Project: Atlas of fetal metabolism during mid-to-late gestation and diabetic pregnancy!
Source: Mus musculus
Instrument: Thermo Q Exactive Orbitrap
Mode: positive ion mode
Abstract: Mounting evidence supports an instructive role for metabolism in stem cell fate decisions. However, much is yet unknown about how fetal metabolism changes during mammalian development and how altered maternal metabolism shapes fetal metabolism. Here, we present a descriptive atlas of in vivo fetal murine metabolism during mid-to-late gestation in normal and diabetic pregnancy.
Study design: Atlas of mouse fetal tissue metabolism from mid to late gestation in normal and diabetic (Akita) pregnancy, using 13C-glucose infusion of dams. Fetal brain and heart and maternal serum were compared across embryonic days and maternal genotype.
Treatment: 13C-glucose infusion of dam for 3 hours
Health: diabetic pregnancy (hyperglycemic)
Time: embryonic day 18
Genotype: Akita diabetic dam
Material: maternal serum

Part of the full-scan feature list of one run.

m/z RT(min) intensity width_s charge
276.137 7.23 2.1e5 15 -
90.047 7.23 2.1e5 18 -
314.145 7.23 2.1e5 28 -
272.124 7.23 1.8e5 15 -
133.063 7.23 1.4e5 16 -
458.165 7.23 1.3e5 12 -
233.112 7.23 1.2e5 21 -
331.110 7.23 1.1e5 12 -
312.128 7.23 9.0e4 15 -
464.185 7.23 8.7e4 12 -
164.091 7.23 8.2e4 25 -
461.175 7.23 7.9e4 15 -
103.123 7.23 7.8e4 31 -
328.185 7.23 7.7e4 12 -
291.117 7.23 6.3e4 33 -
93.089 7.23 5.5e4 12 -
90.065 7.28 3.1e5 15 -
90.046 7.28 3.0e5 25 -
90.078 7.28 2.8e5 22 -
523.046 7.28 2.6e5 18 -
398.031 7.28 2.1e5 18 -
90.058 7.28 1.9e5 25 -
229.129 7.28 1.3e5 16 -
273.017 7.28 8.3e4 12 -
90.067 7.28 7.0e4 12 -
206.048 7.28 5.7e4 12 -
590.111 7.33 3.5e5 12 -
773.074 7.33 3.3e5 15 -
715.126 7.33 1.8e5 12 -
376.050 7.33 1.3e5 15 -
501.063 7.33 1.1e5 12 -
72.056 7.33 1.1e5 15 -
626.077 7.33 1.1e5 12 -
87.079 7.33 9.1e4 15 -
775.068 7.33 8.7e4 18 -
253.031 7.33 7.8e4 18 -
362.227 7.33 5.2e4 18 -
114.066 7.38 4.0e5 24 -
147.062 7.38 3.7e5 25 -
108.011 7.38 3.3e5 21 -
130.089 7.38 2.4e5 21 -
134.063 7.38 1.9e5 9 -
343.163 7.38 1.9e5 25 -
344.216 7.38 1.9e5 18 -
90.033 7.38 1.6e5 15 -
90.064 7.38 1.3e5 21 -
126.006 7.38 1.0e5 21 -
126.059 7.38 8.6e4 18 -
386.144 7.38 7.9e4 40 -
147.045 7.38 7.7e4 24 -
177.123 7.38 7.2e4 31 -
288.190 7.38 6.6e4 18 -
127.020 7.38 6.4e4 12 -
125.984 7.38 6.4e4 18 -
392.165 7.38 5.2e4 37 -
148.098 7.43 3.4e5 27 -
147.066 7.43 3.1e5 24 -
130.065 7.43 3.0e5 25 1
225.122 7.43 2.6e5 21 -
647.131 7.43 1.6e5 15 -
126.037 7.43 1.2e5 18 -
150.105 7.43 1.1e5 18 -
307.112 7.43 8.1e4 21 -
130.060 7.43 6.7e4 15 -
522.118 7.48 3.7e5 15 1
272.090 7.48 1.9e5 18 -
217.129 7.48 1.6e5 24 -
86.051 7.48 1.2e5 21 -
150.135 7.48 9.9e4 15 -
419.086 7.48 6.7e4 12 -
329.081 7.48 5.8e4 18 -
302.145 7.48 5.2e4 18 -
125.071 7.48 5.1e4 21 -
298.204 7.48 4.3e4 31 -
517.193 7.48 4.3e4 21 -
74.024 7.48 3.8e4 15 -
171.076 7.53 3.3e5 24 -
296.154 7.53 2.8e5 19 1
149.089 7.53 2.0e5 21 -
130.055 7.53 2.0e5 21 -
543.172 7.53 1.7e5 15 -
85.048 7.53 1.7e5 21 -
130.069 7.53 1.6e5 21 -
544.100 7.53 1.5e5 15 -
130.067 7.53 1.5e5 31 -
148.054 7.53 1.4e5 25 -
151.087 7.53 1.2e5 27 -
258.074 7.53 1.2e5 15 -
148.067 7.53 1.1e5 9 -
152.047 7.53 9.8e4 223 -
130.029 7.53 8.7e4 27 -
130.057 7.53 7.2e4 12 -
521.207 7.53 6.9e4 25 -
87.056 7.53 5.1e4 15 -
130.010 7.59 3.4e5 12 1
130.034 7.59 2.8e5 24 -
185.032 7.59 2.0e5 12 -
315.126 7.59 1.8e5 12 -
261.144 7.59 9.9e4 15 -
307.198 7.59 8.7e4 25 -
